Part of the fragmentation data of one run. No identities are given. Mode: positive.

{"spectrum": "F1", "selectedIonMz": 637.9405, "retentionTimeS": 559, "mz": [87.0456, 617.4164, 203.1308, 341.1960, 117.0933, 617.9244, 635.1554, 226.9552, 591.3848, 417.2549, 200.1217, 475.2938, 81.0326, 145.0867, 261.1725, 88.0476, 139.0756, 618.4010, 399.2435], "intensity": [100, 20, 19, 12, 11, 8, 7, 7, 7, 6, 6, 6, 5, 5, 5, 4, 4, 4, 4]}

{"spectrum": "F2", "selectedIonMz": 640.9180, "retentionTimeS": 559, "mz": [640.9210, 87.0453, 617.4119, 617.9108, 145.0877, 203.1297, 341.1947, 261.1737, 417.2534, 533.3362, 359.2055, 81.0329], "intensity": [100, 24, 7, 5, 4, 3, 3, 3, 2, 2, 2, 2]}

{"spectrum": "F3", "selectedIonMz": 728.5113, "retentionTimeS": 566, "mz": [728.5106, 117.0935, 175.1364, 725.1542, 311.3015, 725.8245, 725.5051, 233.1772, 563.3867], "intensity": [100, 12, 8, 8, 6, 5, 5, 5, 5]}

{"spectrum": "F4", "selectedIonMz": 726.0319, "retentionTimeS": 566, "mz": [175.1328, 87.0432, 117.0916, 447.2967, 215.1519], "intensity": [100, 86, 69, 59, 52]}

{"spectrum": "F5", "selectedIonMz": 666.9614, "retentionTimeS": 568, "mz": [87.0454, 203.1308, 646.4412, 117.0926, 475.2947, 646.9381, 81.0304, 145.0862, 184.8907, 226.9546, 158.9663, 664.4620, 200.1252, 417.2505, 341.1967, 647.9526, 233.1809, 515.3321], "intensity": [100, 27, 22, 12, 10, 9, 9, 9, 8, 8, 7, 7, 7, 7, 6, 6, 6, 6]}

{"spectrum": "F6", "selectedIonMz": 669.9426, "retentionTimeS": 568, "mz": [669.9424, 87.0454, 203.1295, 646.4382, 646.9377, 647.9454, 319.2139, 417.2528, 200.1222, 341.1991], "intensity": [100, 22, 6, 5, 5, 3, 2, 2, 2, 2]}

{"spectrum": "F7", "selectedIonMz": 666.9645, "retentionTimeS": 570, "mz": [87.0454, 203.1305, 646.9400, 646.4401, 117.0915, 88.0497, 233.1781, 200.1242, 417.2540, 261.1730, 649.4258, 145.0887, 341.1964, 647.4451, 475.2921, 175.1356, 99.0834, 226.9553, 573.3724, 399.2530, 89.0501, 81.0339], "intensity": [100, 18, 14, 14, 11, 11, 11, 10, 9, 9, 8, 8, 6, 5, 5, 5, 5, 5, 4, 4, 4, 4]}

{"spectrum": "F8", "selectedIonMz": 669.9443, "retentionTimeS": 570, "mz": [669.9426, 87.0457, 646.4425, 646.9359, 203.1308, 200.1268, 417.2512, 647.4401, 226.9523, 359.2045, 261.1730, 145.0889, 341.1974, 647.9523, 649.4216, 475.2917, 157.1241, 667.4512, 515.3265, 648.4572, 457.2880, 115.0769], "intensity": [100, 23, 7, 6, 4, 3, 2, 2, 2, 2, 2, 2, 2, 2, 2, 2, 1, 1, 1, 1, 1, 1]}

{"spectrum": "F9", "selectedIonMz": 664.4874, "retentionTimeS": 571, "mz": [87.0455, 203.1322, 341.1997, 117.0934, 399.2435, 157.1255, 99.0802, 417.2531, 533.3390, 200.1241, 662.4469, 475.2903, 646.4356, 88.0472, 175.1365, 81.0318, 90.9778, 515.3247, 649.4277, 422.7947, 233.1809, 591.3688], "intensity": [100, 17, 9, 7, 7, 7, 6, 6, 6, 6, 6, 5, 5, 5, 5, 5, 5, 5, 5, 5, 5, 4]}

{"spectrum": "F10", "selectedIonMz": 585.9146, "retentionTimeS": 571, "mz": [565.3885, 157.1239, 583.3795, 582.8746, 565.9002, 295.1959, 582.3657, 99.0816, 158.1297, 583.8926, 536.3637], "intensity": [100, 100, 84, 78, 77, 46, 44, 38, 34, 32, 31]}

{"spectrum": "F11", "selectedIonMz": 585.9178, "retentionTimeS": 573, "mz": [157.1238, 583.3835, 582.8824, 115.0773, 184.8911, 99.0805, 565.3896, 582.3781, 117.0939, 216.9270], "intensity": [100, 67, 65, 54, 52, 47, 41, 40, 32, 31]}

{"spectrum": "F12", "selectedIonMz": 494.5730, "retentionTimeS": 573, "mz": [494.5748, 184.8914, 158.9664, 226.9567], "intensity": [100, 9, 5, 3]}

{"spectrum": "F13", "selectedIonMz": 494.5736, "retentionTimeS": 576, "mz": [494.5735, 184.8915, 158.9672, 90.9792], "intensity": [100, 14, 6, 4]}

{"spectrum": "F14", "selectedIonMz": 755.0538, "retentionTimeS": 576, "mz": [117.0922, 175.1354, 233.1814, 99.0817], "intensity": [100, 66, 59, 52]}

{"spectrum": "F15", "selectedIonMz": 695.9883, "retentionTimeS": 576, "mz": [87.0452, 203.1310, 261.1772, 675.4454, 117.0933, 226.9533, 233.1769], "intensity": [100, 25, 12, 12, 11, 10, 10]}

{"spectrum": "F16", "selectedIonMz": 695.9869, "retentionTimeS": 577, "mz": [87.0458, 203.1326, 675.4589, 226.9541, 117.0919, 675.9582, 676.4660, 341.1986, 88.0484, 533.3450, 145.0889, 371.2530, 216.9263, 261.1751, 417.2520, 319.2153, 692.4803], "intensity": [100, 30, 11, 10, 9, 8, 7, 6, 6, 5, 5, 5, 5, 5, 4, 4, 4]}

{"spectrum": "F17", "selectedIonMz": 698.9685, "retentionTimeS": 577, "mz": [698.9663, 87.0456, 203.1313, 675.4657, 675.9700, 200.1263, 226.9537, 145.0895, 457.2861, 184.8940, 81.0339, 417.2506, 233.1741, 88.0494, 505.3507, 533.3084, 261.1699, 319.2162, 676.9682, 359.2142], "intensity": [100, 25, 6, 5, 3, 3, 3, 3, 2, 2, 2, 2, 2, 2, 2, 2, 2, 2, 2, 1]}

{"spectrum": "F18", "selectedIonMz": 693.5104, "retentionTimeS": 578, "mz": [87.0456, 203.1322, 117.0949, 145.0890, 261.1722, 691.4755, 200.1260, 175.1338, 216.9251, 233.1817, 417.2575, 359.2114, 157.1234, 533.3373], "intensity": [100, 27, 18, 13, 13, 12, 11, 11, 8, 6, 6, 6, 5, 5]}

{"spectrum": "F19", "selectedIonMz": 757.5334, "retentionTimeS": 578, "mz": [757.5287, 117.0926, 175.1347, 158.9673, 233.1765, 679.4799, 157.1120, 184.0725, 621.4255], "intensity": [100, 9, 8, 6, 6, 4, 4, 4, 4]}

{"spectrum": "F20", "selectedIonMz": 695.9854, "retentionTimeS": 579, "mz": [87.0459, 203.1298, 145.0862, 175.1340, 675.4547, 200.1250, 675.9673, 117.0925, 261.1752, 88.0493, 233.1780, 341.1954, 399.2400, 676.4625, 204.1371, 417.2518, 476.2987, 591.3780, 319.2173, 649.4311, 81.0317, 216.9266], "intensity": [100, 16, 12, 12, 11, 11, 10, 9, 8, 7, 7, 7, 6, 5, 5, 5, 5, 5, 4, 4, 4, 4]}

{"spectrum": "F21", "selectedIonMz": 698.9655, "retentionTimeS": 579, "mz": [698.9649, 87.0454, 203.1320, 675.4604, 261.1740, 675.9622, 475.2988, 81.0329, 341.2009, 417.2487, 145.0883, 591.3838, 200.1225, 669.4413, 117.0915, 359.2128, 534.3413, 313.2036, 226.9590, 592.3776, 676.9692, 676.4628], "intensity": [100, 23, 7, 6, 5, 3, 3, 2, 2, 2, 2, 2, 2, 2, 1, 1, 1, 1, 1, 1, 1, 1]}

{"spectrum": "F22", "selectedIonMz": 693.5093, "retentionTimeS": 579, "mz": [87.0453, 203.1310, 691.4705, 261.1724, 175.1359, 117.0927, 145.0880, 417.2529, 157.1249, 649.4343, 226.9550, 200.1256, 341.2011, 675.4617, 591.3822, 690.4507, 233.1804, 81.0330, 475.2965, 115.0766, 399.2474, 533.3419], "intensity": [100, 27, 14, 13, 11, 11, 10, 9, 8, 7, 7, 6, 6, 6, 6, 6, 5, 5, 5, 4, 4, 3]}

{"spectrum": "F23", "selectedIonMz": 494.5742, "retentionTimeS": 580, "mz": [494.5745, 184.8906, 242.8523, 90.9785], "intensity": [100, 11, 4, 4]}

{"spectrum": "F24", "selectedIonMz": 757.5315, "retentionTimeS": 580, "mz": [757.5344, 389.2558, 621.4326, 117.0932, 87.0454, 447.3030, 186.1273, 226.9576, 620.4350, 505.3412, 284.8200, 273.1917], "intensity": [100, 9, 9, 8, 8, 8, 8, 8, 6, 5, 5, 5]}

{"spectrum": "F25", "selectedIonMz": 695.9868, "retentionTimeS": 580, "mz": [87.0456, 675.4636, 203.1315, 117.0929, 261.1726, 675.9656, 475.2914, 676.4717, 319.2138, 145.0886, 175.1344, 591.3791, 649.4333, 229.1458, 233.1797, 417.2513, 99.0809, 341.1974, 533.3386, 200.1247, 59.0526, 515.3212], "intensity": [100, 21, 21, 20, 11, 10, 10, 9, 9, 8, 8, 7, 7, 7, 7, 6, 6, 5, 5, 5, 4, 4]}

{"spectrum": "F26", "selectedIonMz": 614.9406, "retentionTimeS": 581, "mz": [611.4006, 611.9005, 157.1258, 594.4217, 594.9130, 362.8310, 158.9707, 612.4036, 523.7706, 115.0797, 99.0816, 215.1686, 545.3809], "intensity": [100, 93, 60, 47, 46, 43, 39, 36, 34, 33, 27, 25, 25]}

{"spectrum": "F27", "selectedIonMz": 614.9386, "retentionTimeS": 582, "mz": [611.9042, 157.1245, 371.2470, 611.3923, 215.1651, 117.0920, 99.0822, 612.3985, 87.0462, 573.3939, 158.1286, 594.9171, 612.9069, 613.4074], "intensity": [100, 93, 34, 31, 24, 24, 23, 22, 16, 16, 15, 14, 14, 14]}

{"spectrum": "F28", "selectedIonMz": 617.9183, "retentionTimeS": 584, "mz": [617.9178, 540.0128, 477.9948, 558.0257, 594.4081, 594.9138, 476.0019, 157.1230, 393.9807, 415.9817, 413.9789, 573.3749, 615.5975, 455.9975, 99.0802, 615.4587, 215.1663, 87.0459, 158.9696, 300.8145], "intensity": [100, 45, 17, 15, 13, 11, 11, 10, 9, 8, 7, 7, 7, 6, 6, 6, 5, 5, 5, 5]}

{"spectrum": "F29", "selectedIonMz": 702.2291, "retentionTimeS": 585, "mz": [698.9670, 699.4685, 355.0737, 698.4630, 299.0674, 223.0678, 359.0335, 699.9770, 285.0133, 371.1066, 356.0755, 357.0720, 226.9553, 225.0619, 300.0703, 429.0946, 297.0871, 669.9459, 676.4645, 184.8923, 158.9651, 267.0037], "intensity": [100, 50, 47, 35, 35, 29, 27, 24, 24, 20, 17, 12, 12, 10, 10, 8, 7, 7, 6, 6, 6, 5]}

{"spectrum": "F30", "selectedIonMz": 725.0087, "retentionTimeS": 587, "mz": [87.0461, 203.1314, 200.1249, 145.0873, 704.4736, 117.0930, 261.1733, 175.1357, 229.1477, 704.9859, 475.2968, 533.3362, 88.0500, 204.1346, 320.8710, 417.2549, 591.3757, 399.2439, 81.0330, 429.2949, 649.4316, 319.2148], "intensity": [100, 21, 16, 13, 11, 11, 10, 10, 7, 7, 7, 7, 6, 5, 5, 5, 5, 4, 4, 4, 4, 3]}

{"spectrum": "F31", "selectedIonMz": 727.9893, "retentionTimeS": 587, "mz": [727.9880, 87.0458, 725.5018, 725.8453, 725.1671, 203.1316, 724.8295, 726.1697, 200.1240, 704.4877, 704.9828, 533.3376, 261.1816, 417.2529, 145.0891, 255.1586, 341.2025, 705.4819, 726.0037, 516.3387, 591.3781, 725.0077], "intensity": [100, 26, 13, 11, 9, 9, 9, 7, 4, 4, 3, 2, 2, 2, 2, 2, 2, 2, 2, 2, 1, 1]}

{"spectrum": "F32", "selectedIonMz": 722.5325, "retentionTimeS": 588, "mz": [87.0456, 203.1309, 117.0934, 200.1256, 261.1758, 233.1792, 417.2521, 145.0889, 88.0482, 81.0334, 175.1338, 649.4198, 99.0818, 59.0515, 704.4841, 341.1970, 157.1228, 533.3368, 707.4686, 447.2928, 229.1465, 591.3781], "intensity": [100, 29, 17, 14, 14, 14, 12, 9, 8, 7, 7, 6, 6, 5, 5, 5, 5, 4, 4, 4, 4, 4]}

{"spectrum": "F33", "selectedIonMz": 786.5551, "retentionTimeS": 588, "mz": [786.5583, 117.0923, 215.1492, 783.8950, 186.1238, 87.0468, 784.2130, 783.5609, 175.1366, 621.4282, 226.9557, 783.2015, 784.8953, 679.4780, 563.3846, 233.1794, 389.2588, 784.5783], "intensity": [100, 11, 8, 8, 6, 6, 6, 6, 5, 5, 4, 4, 4, 4, 4, 4, 4, 3]}

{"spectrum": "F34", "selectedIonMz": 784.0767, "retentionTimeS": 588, "mz": [175.1358, 117.0933, 447.3006, 233.1788, 505.3476, 186.1246, 87.0452, 216.9247, 255.1614], "intensity": [100, 74, 34, 31, 30, 28, 23, 23, 22]}

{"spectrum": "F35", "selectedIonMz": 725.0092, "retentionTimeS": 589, "mz": [87.0454, 203.1318, 175.1353, 117.0929, 261.1744, 145.0870, 704.9841, 704.4897, 341.1995, 233.1786, 417.2581, 475.3025, 200.1256, 81.0330, 399.2444, 226.9588, 707.4715, 533.3387, 157.1248, 99.0823, 359.2159, 705.4771], "intensity": [100, 29, 10, 9, 9, 9, 9, 8, 8, 8, 6, 5, 5, 5, 5, 4, 4, 4, 4, 4, 4, 4]}

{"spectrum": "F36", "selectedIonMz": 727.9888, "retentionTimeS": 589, "mz": [727.9891, 87.0455, 203.1318, 724.8297, 725.5017, 725.8445, 725.1638, 200.1267, 704.4875, 704.9872, 145.0870, 726.1802, 399.2415, 649.4288, 417.2562, 261.1775, 707.4626, 475.2971, 341.1984, 229.1451, 705.4858, 533.3311], "intensity": [100, 22, 9, 7, 7, 6, 5, 5, 4, 3, 3, 3, 2, 2, 2, 2, 2, 2, 2, 2, 2, 1]}

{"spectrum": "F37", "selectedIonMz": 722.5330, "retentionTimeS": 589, "mz": [87.0453, 203.1312, 261.1718, 175.1342, 200.1254, 233.1789, 704.4872, 229.1472, 145.0892, 319.2181, 417.2531, 117.0924, 157.1255, 341.2028, 591.3854, 707.4776, 313.2039, 81.0326, 533.3309, 705.0034, 88.0488, 631.4015], "intensity": [100, 26, 14, 13, 12, 11, 9, 8, 8, 8, 8, 7, 7, 6, 5, 5, 5, 5, 5, 5, 4, 4]}

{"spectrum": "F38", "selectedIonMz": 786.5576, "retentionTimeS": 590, "mz": [786.5548, 117.0925, 783.8936, 784.2178, 175.1361, 563.3889, 783.5548, 505.3458, 389.2591, 447.2989, 81.0324, 186.1250, 87.0452, 233.1767, 621.4356, 244.1741, 371.2497], "intensity": [100, 13, 10, 8, 8, 6, 6, 6, 6, 5, 4, 4, 4, 4, 3, 3, 3]}

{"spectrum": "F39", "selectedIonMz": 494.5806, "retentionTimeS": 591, "mz": [494.5775, 184.8940, 158.9673, 226.9563], "intensity": [100, 12, 8, 4]}

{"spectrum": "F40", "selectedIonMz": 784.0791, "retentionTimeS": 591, "mz": [117.0936, 233.1807, 175.1374, 389.2623, 447.3042, 226.9540, 157.1270, 505.3484, 115.0804, 737.5161, 157.1066, 87.0458, 291.2216, 563.3904, 184.0768, 215.1513, 186.1294, 496.3372, 184.8984, 738.5309, 781.5207, 244.1742], "intensity": [100, 99, 96, 71, 66, 58, 52, 51, 50, 44, 44, 43, 42, 41, 40, 38, 35, 34, 34, 34, 34, 32]}

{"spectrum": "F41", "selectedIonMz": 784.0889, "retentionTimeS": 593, "mz": [117.0941, 87.0459, 233.1803, 621.4404, 200.1254, 175.1387, 505.3534, 226.9564, 115.0787, 244.1724, 447.3018, 737.5243], "intensity": [100, 73, 47, 38, 32, 29, 29, 28, 28, 26, 26, 24]}

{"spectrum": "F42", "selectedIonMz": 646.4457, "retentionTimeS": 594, "mz": [646.4473, 157.1284, 99.0828, 623.4459, 371.2495, 264.2803, 643.4506, 623.9435, 115.0773, 216.9255, 353.2359, 158.1302, 215.1724, 87.0460, 216.1720, 643.5013], "intensity": [100, 9, 4, 4, 3, 3, 3, 3, 2, 2, 2, 2, 2, 2, 2, 2]}

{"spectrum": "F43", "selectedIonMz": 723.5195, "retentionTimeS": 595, "mz": [87.0464, 203.1338, 467.3206, 226.9563, 117.0954, 389.2531, 99.0847, 200.1259, 438.3008, 233.1785, 145.0892, 409.2812, 447.3007, 591.3914, 707.4813, 115.0796, 505.3515, 157.1279, 475.2991, 341.2085, 417.2587, 313.2121], "intensity": [100, 36, 27, 23, 20, 18, 16, 16, 16, 14, 14, 14, 14, 14, 14, 13, 13, 13, 12, 12, 12, 12]}

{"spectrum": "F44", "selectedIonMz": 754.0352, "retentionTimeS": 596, "mz": [87.0453, 203.1325, 117.0933, 261.1748, 204.1329, 319.2231, 341.2039, 145.0888, 175.1341, 475.2978, 216.9307, 733.5073, 417.2627, 233.1772, 229.1470], "intensity": [100, 41, 30, 19, 14, 13, 13, 13, 12, 12, 11, 10, 10, 9, 8]}

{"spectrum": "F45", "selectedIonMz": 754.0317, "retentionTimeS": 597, "mz": [87.0453, 203.1310, 261.1757, 117.0933, 200.1272, 733.4998, 81.0327, 145.0873, 319.2177, 229.1487, 175.1384, 734.0114, 341.2046, 226.9556, 88.0496, 233.1809, 158.9680, 417.2562, 371.2452, 735.0046, 707.4722, 115.0777], "intensity": [100, 37, 15, 14, 12, 10, 9, 8, 8, 8, 7, 6, 6, 6, 6, 6, 4, 4, 4, 4, 4, 4]}

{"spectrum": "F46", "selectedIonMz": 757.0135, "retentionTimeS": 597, "mz": [757.0097, 87.0457, 203.1295, 200.1280, 734.0032, 145.0880, 733.4987, 261.1755, 417.2514, 734.5125, 533.3402, 475.2895, 707.4614, 649.4229, 754.0341, 201.1278, 226.9548, 233.1806, 157.1244, 591.3854, 117.0934, 755.0355], "intensity": [100, 26, 6, 4, 4, 3, 3, 3, 2, 2, 2, 1, 1, 1, 1, 1, 1, 1, 1, 1, 1, 1]}

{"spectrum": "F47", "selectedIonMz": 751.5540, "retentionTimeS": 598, "mz": [87.0459, 203.1326, 117.0938, 145.0888, 261.1768, 233.1805, 200.1263, 533.3385, 175.1376, 341.2023, 88.0496, 649.4275, 748.5049, 99.0828, 417.2529, 707.4678, 475.2988, 591.3824, 750.0068, 749.5051, 476.3067, 157.1241], "intensity": [100, 41, 16, 16, 15, 15, 11, 11, 9, 9, 9, 8, 7, 7, 6, 6, 5, 5, 5, 5, 5, 4]}

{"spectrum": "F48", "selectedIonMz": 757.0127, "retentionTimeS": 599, "mz": [757.0110, 87.0461, 203.1315, 200.1253, 261.1740, 417.2518, 145.0881, 475.2954, 319.2181, 81.0334, 229.1463, 754.5366, 734.0067, 733.5056, 341.2010, 754.0374, 707.4736, 258.1658, 533.3426, 399.2471, 226.9556, 204.1345], "intensity": [100, 26, 8, 4, 4, 3, 3, 2, 2, 2, 2, 2, 2, 2, 1, 1, 1, 1, 1, 1, 1, 1]}

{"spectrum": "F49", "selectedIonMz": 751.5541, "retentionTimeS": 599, "mz": [87.0457, 203.1320, 117.0928, 145.0887, 200.1246, 261.1748, 175.1348, 417.2507, 88.0483, 341.2010, 734.0125, 733.4969, 533.3339, 229.1481, 649.4221, 359.2047, 475.2964, 319.2171, 255.1613, 591.3800, 515.3240, 399.2469], "intensity": [100, 33, 16, 13, 11, 10, 10, 10, 7, 7, 6, 6, 5, 5, 5, 4, 4, 4, 4, 4, 4, 4]}

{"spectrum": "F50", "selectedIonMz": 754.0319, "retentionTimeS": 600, "mz": [87.0457, 203.1299, 733.5064, 261.1760, 145.0887, 200.1253, 117.0921, 417.2537, 475.2976, 533.3418, 175.1355, 341.2013, 229.1449, 319.2184, 233.1787, 81.0332, 649.4247, 204.1382, 258.1678, 734.0016, 226.9560, 99.0819], "intensity": [100, 20, 15, 13, 11, 11, 10, 9, 8, 8, 8, 7, 7, 7, 6, 5, 5, 5, 5, 5, 5, 4]}

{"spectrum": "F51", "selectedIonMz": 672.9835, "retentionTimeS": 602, "mz": [157.1263, 669.4491, 669.9456, 670.4438, 652.4611, 115.0777, 87.0462, 175.1361, 99.0834, 670.9441, 371.2443, 215.1688, 117.0929, 510.7542], "intensity": [100, 100, 94, 54, 49, 27, 27, 23, 23, 21, 18, 17, 15, 13]}

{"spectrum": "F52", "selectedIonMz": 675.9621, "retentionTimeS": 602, "mz": [675.9656, 652.9605, 99.0829, 157.1272, 353.2378, 652.4647, 215.1687, 158.9670, 446.7791, 216.9226, 371.2502], "intensity": [100, 9, 7, 6, 6, 4, 4, 3, 3, 3, 3]}

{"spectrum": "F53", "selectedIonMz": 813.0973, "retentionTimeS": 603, "mz": [117.0933, 186.1294, 389.2568, 157.1268, 216.9282, 175.1342, 621.4260, 447.3023, 563.3881, 233.1784, 505.3438, 244.1688, 737.5033, 273.6946, 309.2843, 738.5209], "intensity": [100, 46, 46, 45, 45, 39, 35, 35, 35, 32, 29, 29, 25, 25, 25, 23]}

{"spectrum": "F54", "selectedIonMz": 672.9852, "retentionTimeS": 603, "mz": [669.9464, 157.1249, 669.4459, 652.9633, 215.1662, 117.0945, 652.4628, 670.4472, 670.9543, 115.0773, 81.0336, 99.0818, 87.0472, 295.1920, 302.8610, 284.8315, 352.8429, 429.2920, 353.2376, 216.9232, 646.4545, 669.3561], "intensity": [100, 95, 80, 35, 29, 27, 25, 25, 21, 20, 17, 16, 15, 15, 15, 15, 14, 14, 13, 12, 12, 12]}

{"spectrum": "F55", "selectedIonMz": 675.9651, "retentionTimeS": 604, "mz": [675.9653, 157.1245, 652.4556, 99.0809, 158.9685, 652.9658, 87.0458, 295.1904, 640.4246, 215.1648, 357.2847, 429.2910, 216.9256], "intensity": [100, 12, 8, 6, 5, 5, 5, 3, 3, 2, 2, 2, 2]}

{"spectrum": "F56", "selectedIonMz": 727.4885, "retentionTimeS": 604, "mz": [725.5115, 727.4901, 725.8433, 725.1692, 724.8336, 87.0455, 226.9584, 203.1315, 186.1278, 380.2520, 438.2912, 117.0923, 309.2801, 216.9267, 447.3043, 467.8123, 563.3871, 133.0894, 554.3970, 409.7812, 409.2731, 661.4646], "intensity": [100, 89, 84, 49, 31, 30, 16, 9, 9, 8, 8, 7, 7, 7, 6, 6, 6, 6, 6, 5, 5, 5]}

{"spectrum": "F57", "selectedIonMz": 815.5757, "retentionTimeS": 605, "mz": [815.5788, 87.0461, 233.1784, 186.1277, 175.1355, 737.5185, 117.0931, 563.3848, 621.4336, 447.2974, 389.2553, 215.1496, 157.1044, 786.0175, 795.5565, 506.3398, 505.3374, 785.5171, 813.5519, 291.2222], "intensity": [100, 7, 7, 6, 6, 6, 5, 5, 5, 5, 5, 4, 4, 4, 4, 3, 3, 3, 3, 3]}

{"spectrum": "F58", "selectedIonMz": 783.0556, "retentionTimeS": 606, "mz": [87.0453, 203.1320, 117.0933, 261.1768, 233.1798, 175.1371, 200.1227, 779.5209, 779.5560, 443.3298, 226.9536, 389.2594, 780.5412], "intensity": [100, 38, 28, 19, 17, 10, 10, 10, 10, 9, 8, 8, 8]}

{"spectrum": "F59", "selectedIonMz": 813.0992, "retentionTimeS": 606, "mz": [175.1360, 117.0938, 87.0463, 233.1788, 389.2521, 737.5203, 795.5692, 186.1246, 447.3017, 563.3936, 115.0758, 679.4754, 157.1266, 622.4388, 677.4550], "intensity": [100, 84, 80, 79, 72, 55, 51, 50, 50, 46, 45, 44, 43, 40, 38]}

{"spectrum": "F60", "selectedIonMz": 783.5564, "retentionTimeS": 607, "mz": [87.0457, 203.1321, 200.1239, 117.0934, 261.1738, 783.5581, 175.1361, 145.0889, 233.1806, 417.2531, 226.9546, 763.0295, 341.2021, 475.2952, 229.1481, 319.2183, 533.3284, 359.2131, 255.1629, 88.0495, 762.5292, 780.5412], "intensity": [100, 31, 16, 16, 15, 13, 12, 9, 8, 7, 7, 6, 5, 5, 5, 5, 4, 4, 4, 4, 4, 4]}

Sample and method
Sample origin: Mus musculus
Mass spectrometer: maXis
Study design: Mouse samples analysed by C18 reversed-phase LC-MS/MS in 96-well plate format as part of a SEED project.
Preparation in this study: C18 reversed-phase UHPLC on a Bruker maXis Impact, positive polarity LC-MS/MS.
This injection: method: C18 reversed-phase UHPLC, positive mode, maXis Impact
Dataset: SEED - select analysis files
